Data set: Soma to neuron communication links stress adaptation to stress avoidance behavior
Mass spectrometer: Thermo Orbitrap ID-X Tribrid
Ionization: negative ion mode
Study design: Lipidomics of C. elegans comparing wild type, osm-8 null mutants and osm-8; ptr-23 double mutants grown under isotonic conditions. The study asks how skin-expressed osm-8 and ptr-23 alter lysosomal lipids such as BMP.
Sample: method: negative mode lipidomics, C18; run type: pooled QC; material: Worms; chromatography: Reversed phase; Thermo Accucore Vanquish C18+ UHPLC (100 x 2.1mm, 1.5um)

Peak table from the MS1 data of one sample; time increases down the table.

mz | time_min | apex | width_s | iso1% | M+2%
605.318 | 6.49 | 4.8e4 | 11 | - | -
314.010 | 6.49 | 4.8e4 | 11 | - | -
411.384 | 6.52 | 2.9e5 | 8 | 41 | -
325.311 | 6.52 | 1.8e5 | 52 | 28 | -
256.200 | 6.52 | 8.7e4 | 32 | - | -
429.176 | 6.52 | 8.0e4 | 108 | - | -
587.307 | 6.52 | 4.6e4 | 43 | - | -
603.302 | 6.52 | 4.6e4 | 107 | - | -
321.192 | 6.52 | 4.6e4 | 43 | - | -
292.192 | 6.52 | 4.6e4 | 17 | - | -
435.187 | 6.52 | 4.3e4 | 24 | - | -
966.546 | 6.54 | 3.5e5 | 20 | 59 | -
461.275 | 6.54 | 1.1e5 | 433 | - | -
555.462 | 6.54 | 6.8e4 | 6 | - | -
425.291 | 6.54 | 6.4e4 | 46 | - | -
411.311 | 6.54 | 6.3e4 | 66 | - | -
439.379 | 6.54 | 5.1e4 | 23 | - | -
357.264 | 6.54 | 5.0e4 | 23 | - | -
409.296 | 6.54 | 4.9e4 | 107 | - | -
515.322 | 6.54 | 4.9e4 | 24 | - | -
513.270 | 6.54 | 4.8e4 | 29 | - | -
872.543 | 6.57 | 2.3e5 | 11 | 56 | -
381.264 | 6.57 | 4.6e4 | 15 | - | -
476.258 | 6.57 | 4.6e4 | 18 | - | -
257.212 | 6.57 | 4.6e4 | 41 | - | -
281.103 | 6.57 | 4.6e4 | 29 | - | -
543.317 | 6.57 | 4.5e4 | 12 | - | -
535.473 | 6.57 | 4.3e4 | 9 | - | -
755.465 | 6.60 | 3.6e5 | 8 | - | -
870.528 | 6.60 | 2.9e5 | 11 | 43 | -
587.489 | 6.60 | 2.1e5 | 8 | 36 | -
517.302 | 6.60 | 1.1e5 | 61 | - | -
896.564 | 6.60 | 1.0e5 | 11 | 48 | -
457.280 | 6.60 | 8.3e4 | 21 | - | -
467.374 | 6.60 | 6.7e4 | 218 | - | -
409.332 | 6.60 | 5.1e4 | 15 | - | -
397.296 | 6.60 | 5.1e4 | 85 | - | -
483.332 | 6.60 | 4.5e4 | 18 | - | -
289.993 | 6.60 | 4.3e4 | 26 | - | -
309.280 | 6.62 | 3.8e5 | 9 | 25 | -
355.285 | 6.62 | 1.1e5 | 522 | - | -
499.327 | 6.62 | 5.4e4 | 53 | - | -
270.252 | 6.62 | 5.3e4 | 47 | - | -
497.384 | 6.62 | 5.1e4 | 34 | - | -
281.176 | 6.62 | 4.7e4 | 49 | - | -
455.301 | 6.62 | 4.3e4 | 8 | - | -
311.295 | 6.65 | 1.2e5 | 15 | - | -
485.312 | 6.65 | 4.9e4 | 24 | - | -
457.317 | 6.65 | 4.6e4 | 12 | - | -
425.218 | 6.65 | 4.3e4 | 12 | - | -
791.486 | 6.67 | 1.7e5 | 8 | - | -
887.519 | 6.67 | 1.0e5 | 18 | 40 | -
360.174 | 6.67 | 6.9e4 | 263 | - | -
383.316 | 6.67 | 6.7e4 | 34 | - | -
416.237 | 6.67 | 5.8e4 | 35 | - | -
349.186 | 6.67 | 5.7e4 | 44 | - | -
420.232 | 6.67 | 5.7e4 | 114 | - | -
353.306 | 6.67 | 5.5e4 | 99 | - | -
366.270 | 6.67 | 4.4e4 | 11 | - | -
620.414 | 6.70 | 1.9e5 | 6 | 33 | -
774.528 | 6.70 | 1.0e5 | 11 | - | -
968.553 | 6.70 | 6.9e4 | 15 | - | -
257.240 | 6.70 | 5.0e4 | 82 | - | -
844.570 | 6.77 | 1.4e5 | 8 | - | -
880.570 | 6.77 | 8.6e4 | 11 | 55 | -
845.506 | 6.80 | 1.5e5 | 6 | 36 | -
772.513 | 6.80 | 1.4e5 | 21 | - | -
339.326 | 6.80 | 1.3e5 | 53 | - | -
754.340 | 6.80 | 4.4e4 | 6 | - | -
784.512 | 6.82 | 1.7e5 | 12 | 51 | -
750.534 | 6.82 | 8.5e4 | 5 | - | -
593.282 | 6.85 | 6.5e4 | 9 | - | -
810.507 | 6.87 | 3.9e5 | 8 | 56 | 10
755.465 | 6.87 | 3.0e5 | 8 | 50 | -
888.596 | 6.87 | 1.1e5 | 9 | 68 | -
705.450 | 6.87 | 8.2e4 | 8 | - | -
379.283 | 6.87 | 7.6e4 | 8 | - | -
794.497 | 6.87 | 6.8e4 | 12 | - | -
445.353 | 6.90 | 2.1e5 | 8 | - | -
313.078 | 6.90 | 9.1e4 | 9 | - | -
773.516 | 6.90 | 6.8e4 | 18 | - | -
954.547 | 6.90 | 6.6e4 | 9 | - | -
900.596 | 6.93 | 5.4e4 | 6 | - | -
563.235 | 6.95 | 3.6e5 | 9 | 42 | -
818.499 | 6.95 | 6.0e4 | 11 | - | -
405.249 | 6.95 | 4.5e4 | 96 | - | -
812.535 | 6.95 | 4.4e4 | 8 | - | -
776.545 | 6.98 | 8.6e4 | 6 | - | -
587.489 | 6.98 | 8.4e4 | 6 | - | -
1024.550 | 6.98 | 5.8e4 | 23 | 79 | -
863.519 | 7.00 | 9.3e4 | 21 | 51 | -
775.455 | 7.03 | 1.3e5 | 8 | 51 | -
503.249 | 7.03 | 9.9e4 | 128 | - | -
583.189 | 7.03 | 9.4e4 | 14 | - | -
515.249 | 7.03 | 6.6e4 | 430 | - | -
559.276 | 7.03 | 5.7e4 | 256 | - | -
284.122 | 7.03 | 5.1e4 | 55 | - | -
577.323 | 7.03 | 4.7e4 | 34 | - | -
448.227 | 7.03 | 4.3e4 | 56 | - | -
846.528 | 7.05 | 1.3e5 | 9 | 56 | -
